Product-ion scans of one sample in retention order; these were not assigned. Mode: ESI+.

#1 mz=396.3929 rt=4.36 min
      m/z       int
  59.0630     100.0
 396.3940      90.5
 351.3445       8.3
 379.3046       5.9
 378.3208       4.9
 102.1283       4.4
  88.1128       4.3

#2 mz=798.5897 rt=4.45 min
      m/z       int
 391.2851     100.0
 149.0230      20.4
 798.5840      13.7
 279.1600       7.7
 167.0348       6.1

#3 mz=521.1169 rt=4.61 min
      m/z       int
 281.0494     100.0
 521.1169      93.9
 207.0347      52.5
 503.0986      51.4
 400.9856      49.6
 223.0652      40.8
 326.9662      18.8
 502.8280      14.0
 398.9846      12.5
 458.8835      10.0
 442.8229       9.9
 297.0770       9.0
 356.8360       8.9
 354.9003       8.8
 331.8462       8.5
 147.0712       7.6
 223.0890       7.0
 400.9633       6.3

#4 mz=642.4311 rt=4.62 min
      m/z       int
 642.4365     100.0
 505.3517      90.7
 385.2975      68.4
 625.4093      67.5
 487.3400      41.4
 239.2371      20.0
 105.0699       7.5
 367.2868       4.2

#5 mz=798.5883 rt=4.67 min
      m/z       int
 391.2845     100.0
 149.0231      20.4
 798.5820      15.7
 279.1590       7.8
 167.0331       6.5

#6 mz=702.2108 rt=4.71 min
      m/z       int
 702.2120     100.0
 355.0695      71.2
 371.1005      65.7
 429.0882      50.7
 445.1191      47.4
 341.0176      34.2
 281.0509      22.0
 667.1726      16.8
 223.0630      15.7
 266.9988      14.9
 297.0818      10.5
 207.0317       5.7
 519.1385       3.5
 315.0921       3.4
 685.1850       2.9

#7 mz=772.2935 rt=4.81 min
      m/z       int
 772.2831     100.0
  88.1140      23.7
 710.1329       4.0
 415.0433       3.9
 737.1860       3.1
 737.2128       3.1
 413.2682       3.1
 355.0806       2.5
 355.0650       2.1
 710.1667       2.0
 100.1115       1.9
 712.1531       1.8
 381.3243       1.5

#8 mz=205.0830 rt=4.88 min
      m/z       int
  84.9968     100.0
 118.0887      82.0
 103.0059      44.7
 187.9948      34.5
 170.9685      28.8
 202.9644      26.9
 128.9565      25.0
 145.0520      18.9
 160.9437      16.0
 147.0845      15.3
 127.9591      14.2
 118.9396      10.3
 149.0217       7.7
 145.0155       7.6

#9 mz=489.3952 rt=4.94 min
      m/z       int
 328.2559     100.0
 317.1062      52.9
 327.2511      38.0
 472.3351      33.9
 204.9806      18.5
  99.0921      12.2
 160.9904       8.4
 429.0796       7.5
 169.0508       6.2
  57.0722       4.8
 377.1282       4.7
 273.1169       4.5

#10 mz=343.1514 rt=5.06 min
      m/z       int
 163.0733     100.0
 256.1672      57.2
  88.1143      38.8
 214.1577      33.9
 283.0039      33.7
 100.1139      26.3
 194.9330      24.5
 105.0345      23.8
 284.1633      16.9
 283.0504      16.9
 261.1174      16.2
 283.0653      15.8
 223.0524      15.0
 282.9001      12.6
 280.8977      12.6
 137.0642      11.7
 240.9516      11.7
  80.9496      11.3
 222.9755      11.2
 220.9946      11.2
 213.0419      11.0
 128.9512      10.0
  89.1155       9.5
 127.0879       8.5
 282.9678       8.4
 283.0984       8.4
 240.2259       7.8
 236.9536       7.7

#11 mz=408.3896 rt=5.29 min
      m/z       int
 149.0230     100.0
 391.2839      53.3
 167.0336      13.7
 279.1582       9.7

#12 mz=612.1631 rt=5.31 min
      m/z       int
 281.0505     100.0
 355.0690      91.3
 612.1620      77.4
 297.0817      54.8
 223.0630      26.2
 595.1345      23.9
 207.0312      15.6
 299.0605       8.7
 266.9994       8.3
 373.0799       7.2
 371.1008       5.9

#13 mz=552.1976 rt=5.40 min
      m/z       int
 355.0704     100.0
 371.0995      84.6
 552.1918      77.4
 281.0513      56.7
 221.0826      35.4
 445.1139      27.0
 267.0020      26.9
 445.1339      25.1
 341.0287      13.5
 297.0779      12.6
 223.0570       9.1
 491.9363       8.1
 207.0276       7.9
 355.0931       6.9
 341.0092       6.8
  59.0682       4.2

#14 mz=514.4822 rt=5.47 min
      m/z       int
 514.4788     100.0
  88.1134      64.6
 413.2756      23.4
 328.2025       7.7

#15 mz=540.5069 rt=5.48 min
      m/z       int
 540.5104     100.0
  59.0633      20.3
 464.4579       3.9
 264.2618       2.5
 523.4213       1.8
 372.9823       1.5
 523.4681       1.2
 505.3470       1.1

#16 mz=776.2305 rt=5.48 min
      m/z       int
 776.2288     100.0
 371.1007      70.5
 355.0691      67.3
 445.1183      40.6
 429.0877      39.9
 281.0504      33.4
 741.1917      28.6
 341.0175      28.5
 503.1057      27.2
 266.9982      12.6
 223.0628      11.6
 297.0818      11.3
 519.1381       9.9
 415.0346       5.4
 389.1097       4.9
 207.0315       4.1

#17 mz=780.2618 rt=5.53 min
      m/z       int
 745.1890     100.0
 373.0988      98.6
 357.0680      91.8
 447.1189      50.8
 431.0865      48.2
 372.0992      37.9
 375.0989      37.7
 371.1008      36.5
 355.0694      36.1
 374.0975      35.5
 283.0482      35.3
 358.0673      34.3
 343.0155      33.9
 356.0731      33.7
 359.0635      32.8
 449.1179      31.6
 507.1028      30.5
 505.1043      29.7
 433.0861      29.2
 448.1192      23.4
 281.0494      22.4
 506.1067      20.8
 432.0891      19.7
 282.0505      18.7
 342.0165      17.6
 446.1192      15.7
 345.0142      15.1
 223.0636      14.7

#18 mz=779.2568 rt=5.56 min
      m/z       int
 744.1901     100.0
 357.0692      78.8
 372.1012      73.8
 356.0709      72.3
 373.0993      72.3
 355.0703      53.8
 371.1010      52.6
 358.0696      51.3
 374.0984      50.9
 448.1204      48.2
 432.0871      46.8
 447.1169      42.1
 446.1220      41.5
 430.0914      39.1
 281.0498      36.1
 506.1073      35.0
 431.0851      32.9
 342.0175      31.6
 283.0487      29.9
 505.1096      29.9
 282.0529      28.8
 343.0158      26.8
 341.0168      22.5
 504.1057      21.1
 445.1171      20.8
 522.1335      17.6
 344.0158      17.5
 266.9994      16.5

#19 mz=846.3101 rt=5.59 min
      m/z       int
 846.3058     100.0
 811.2300      24.8
  88.1141      15.5
 265.9985      14.2
 355.0691      13.8
 385.1263       9.0
 673.0449       8.3
 441.1339       7.7
 266.9939       6.0
 429.0897       5.7
 829.3152       5.3
 367.1096       5.3
 661.0557       4.7
 580.5125       4.4
 576.1092       4.4
 786.3688       3.9
 784.0828       3.8
 811.2610       2.6
 223.0659       2.1
 751.1084       1.3
 673.0760       1.2
 589.1726       1.1

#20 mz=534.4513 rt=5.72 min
      m/z       int
 534.4490     100.0
  88.1126      70.8
 439.1264      11.7
 397.0456      11.1
 143.1163       7.8
 517.2285       6.5
 517.3334       5.8
 413.2713       5.2
 144.1146       5.0
 474.2734       4.2
 143.1537       3.4
 517.2852       2.9
 499.2165       2.8

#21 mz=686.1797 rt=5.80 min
      m/z       int
 686.1827     100.0
 355.0685      74.4
 371.1002      59.3
 281.0501      14.1
 429.0869      12.4
 266.9991      10.7
 341.0181       7.8
 297.0819       7.1
 223.0632       6.8
 445.1161       5.6
 207.0325       3.1
 373.0771       3.1

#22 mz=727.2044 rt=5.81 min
      m/z       int
 337.1084     100.0
 665.1092      82.0
 414.3297      64.7
 413.3245      55.4
  59.0627      48.8
 667.0229      46.9
 710.2076      36.3
 667.1072      35.2
 582.5120      32.9
  59.0707      27.9
 337.1693      25.0
 119.0835      19.8

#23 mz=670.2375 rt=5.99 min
      m/z       int
 670.2374     100.0
 355.0687      94.8
 593.1555      23.3
 371.1027      23.1
 281.0505      15.8
 266.9990      13.7
 341.0178       8.2
 445.1198       7.4
 429.0820       7.3
 577.1235       6.8
 221.0837       5.8
 223.0650       3.8

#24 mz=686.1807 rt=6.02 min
      m/z       int
 686.1795     100.0
 355.0699      95.8
 371.1013      81.8
 281.0511      20.3
 266.9987      14.1
 223.0643       9.0
 429.0885       8.2
 297.0824       7.4
 207.0311       4.3

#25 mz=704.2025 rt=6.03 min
      m/z       int
 704.2094     100.0
 371.0938      31.3
 281.0530      20.4
 341.0154      20.3
 355.0638      17.5
 445.1297      15.9
 372.0932      11.2
 643.8931       8.8
 687.4861       6.1
 266.9914       5.7
 583.8879       4.2
 314.2877       4.1
 438.0064       3.6
 207.0385       3.3
 313.1574       3.1
 266.1784       2.8
 445.1100       2.4
 443.1360       2.4
 373.0980       2.2
 371.1162       2.2
 357.0585       2.2
 357.0745       2.2
 355.0779       2.2
 297.0855       2.0
 184.0746       1.6

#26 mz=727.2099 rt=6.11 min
      m/z       int
 727.2061     100.0
  59.0627      13.1
 682.4723      10.3
 119.0850       4.1
 682.4505       3.3
 681.4781       2.9
 548.4161       1.7
 681.4500       1.3
 337.1179       0.8
 725.1938       0.7
 692.2991       0.6

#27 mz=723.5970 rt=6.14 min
      m/z       int
 723.5986     100.0
 664.5234      28.4
 540.5327      14.2
 510.5170       2.1
 516.5114       2.1
 534.5193       1.2

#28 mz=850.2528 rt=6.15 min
      m/z       int
 850.2464     100.0
 355.0690      74.0
 371.1003      58.3
 445.1192      37.9
 429.0882      31.7
 815.2107      28.9
 341.0174      21.7
 281.0508      20.6
 503.1055      11.5
 266.9984       9.7
 223.0625       7.6
 297.0817       7.3
 519.1378       7.1
 577.1255       5.9
 415.0349       3.9

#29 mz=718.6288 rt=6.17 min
      m/z       int
 184.0734     100.0
 185.0765      38.4
 700.5833       9.8
 125.0006       5.4

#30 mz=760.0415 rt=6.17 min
      m/z       int
 760.0377     100.0
 579.5367      72.1
 580.5354       9.3
 715.4539       8.1
 516.5195       4.9
 581.4029       4.1
 534.5252       3.5
 716.5623       3.5
 716.5057       3.5

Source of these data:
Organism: Rattus norvegicus
Sample: method: RP LC-QTOF; material: lipid standards
Study: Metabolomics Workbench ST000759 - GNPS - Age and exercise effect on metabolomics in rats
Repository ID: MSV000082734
